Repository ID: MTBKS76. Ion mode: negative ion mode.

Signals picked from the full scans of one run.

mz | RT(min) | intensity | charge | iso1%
1037.328 | 38.72 | 1.6e3 | - | -
448.117 | 38.78 | 2.6e3 | - | -
697.253 | 38.82 | 3.0e3 | 1 | 41
721.333 | 38.87 | 3.5e3 | 1 | 25
743.259 | 38.87 | 3.1e3 | 1 | 37
895.243 | 38.87 | 2.6e3 | 1 | 50
713.248 | 38.87 | 2.0e3 | 1 | 37
707.261 | 38.87 | 1.9e3 | - | -
337.637 | 38.87 | 1.8e3 | - | -
881.407 | 39.01 | 2.0e3 | - | -
867.302 | 39.05 | 2.1e3 | - | -
719.197 | 39.05 | 1.7e3 | - | -
1090.549 | 39.05 | 1.5e3 | - | -
799.304 | 39.09 | 5.0e3 | 1 | 35
733.332 | 39.09 | 2.9e3 | - | -
483.201 | 39.13 | 4.1e3 | 1 | 24
819.313 | 39.27 | 6.3e3 | 1 | 40
499.126 | 39.31 | 6.7e3 | 1 | 28
855.336 | 39.31 | 1.7e3 | - | -
729.263 | 39.35 | 1.2e4 | 1 | 34
569.226 | 39.35 | 1.2e4 | 1 | 32
278.918 | 39.35 | 2.2e3 | - | -
733.296 | 39.35 | 2.2e3 | - | -
637.213 | 39.35 | 1.8e3 | - | -
825.343 | 39.35 | 1.7e3 | - | -
735.348 | 39.40 | 5.3e3 | 1 | 37
493.231 | 39.44 | 1.8e3 | - | -
705.281 | 39.48 | 5.7e3 | 1 | 34
775.285 | 39.48 | 2.4e3 | 1 | 37
733.332 | 39.53 | 5.2e3 | 1 | 48
387.157 | 39.53 | 4.6e3 | 1 | 22
723.291 | 39.53 | 2.8e3 | 1 | 42
927.268 | 39.53 | 1.5e3 | - | -
438.933 | 39.57 | 3.6e3 | - | -
851.340 | 39.57 | 1.9e3 | 1 | 52
729.282 | 39.57 | 1.5e3 | - | -
803.318 | 39.62 | 3.9e3 | 1 | 52
703.323 | 39.62 | 1.7e3 | - | -
881.350 | 39.67 | 6.4e3 | 1 | 49
691.321 | 39.67 | 5.2e3 | 1 | 33
276.921 | 39.71 | 2.3e3 | - | -
1329.569 | 39.75 | 7.1e3 | 1 | 65
721.276 | 39.75 | 3.5e3 | - | -
775.264 | 39.75 | 2.2e3 | - | -
881.406 | 39.75 | 2.0e3 | 1 | 42
416.091 | 39.80 | 1.2e4 | - | -
568.074 | 39.80 | 7.5e3 | - | -
525.257 | 39.80 | 3.8e3 | - | -
523.241 | 39.80 | 3.3e3 | - | -
600.100 | 39.89 | 1.9e3 | 1 | 41
1092.566 | 40.06 | 1.4e4 | 1 | 62
967.517 | 40.06 | 4.2e3 | 1 | 45
871.421 | 40.06 | 3.3e3 | 1 | 35
1160.554 | 40.06 | 2.3e3 | 1 | 52
596.286 | 40.06 | 2.0e3 | - | -
537.293 | 40.10 | 1.1e4 | 1 | 28
605.281 | 40.10 | 2.2e3 | 1 | 38
711.258 | 40.10 | 1.8e3 | - | -
691.321 | 40.24 | 2.1e3 | - | -
701.305 | 40.28 | 7.5e3 | 1 | 36
821.349 | 40.37 | 4.4e3 | 1 | 38
957.489 | 40.42 | 2.1e3 | - | -
921.512 | 40.46 | 5.5e3 | 1 | 39
499.256 | 40.46 | 4.5e3 | 1 | 25
1035.505 | 40.46 | 3.8e3 | 1 | 53
453.251 | 40.46 | 2.1e3 | - | -
1141.482 | 40.46 | 1.8e3 | - | -
1143.482 | 40.46 | 1.7e3 | 1 | 31
775.306 | 40.55 | 3.0e3 | 1 | 35
777.322 | 40.60 | 5.8e3 | 1 | 41
703.321 | 40.60 | 3.0e3 | 1 | 36
578.278 | 40.60 | 2.1e3 | - | -
354.938 | 40.64 | 5.3e3 | - | -
737.307 | 40.77 | 3.9e3 | 1 | 36
567.223 | 40.77 | 1.5e3 | - | -
691.321 | 40.81 | 2.2e3 | - | -
731.280 | 40.86 | 1.6e3 | 1 | 41
1141.609 | 41.03 | 1.6e3 | - | -
735.348 | 41.08 | 1.7e3 | - | -
689.306 | 41.13 | 2.2e3 | - | -
481.186 | 41.31 | 3.0e3 | 1 | 26
729.263 | 41.35 | 7.1e3 | 1 | 30
463.915 | 41.44 | 1.7e3 | - | -
524.883 | 41.44 | 1.7e3 | - | -
348.921 | 41.48 | 5.0e3 | - | -
528.903 | 41.53 | 1.9e3 | - | -
989.450 | 41.57 | 4.3e3 | 1 | 41
162.954 | 41.57 | 4.2e3 | - | -
701.305 | 41.61 | 4.8e3 | 1 | 31
981.535 | 41.61 | 2.8e3 | 1 | 63
418.905 | 41.61 | 1.7e3 | - | -
511.197 | 41.65 | 1.3e4 | 1 | 22
356.935 | 41.65 | 3.5e3 | - | -
485.241 | 41.65 | 2.8e3 | - | -
533.178 | 41.65 | 2.4e3 | - | -
658.044 | 41.65 | 1.8e3 | 1 | 33
416.908 | 41.69 | 2.4e3 | - | -
821.329 | 41.74 | 1.0e4 | 1 | 41
597.255 | 41.74 | 4.0e3 | 1 | 33
345.087 | 41.74 | 1.7e3 | - | -
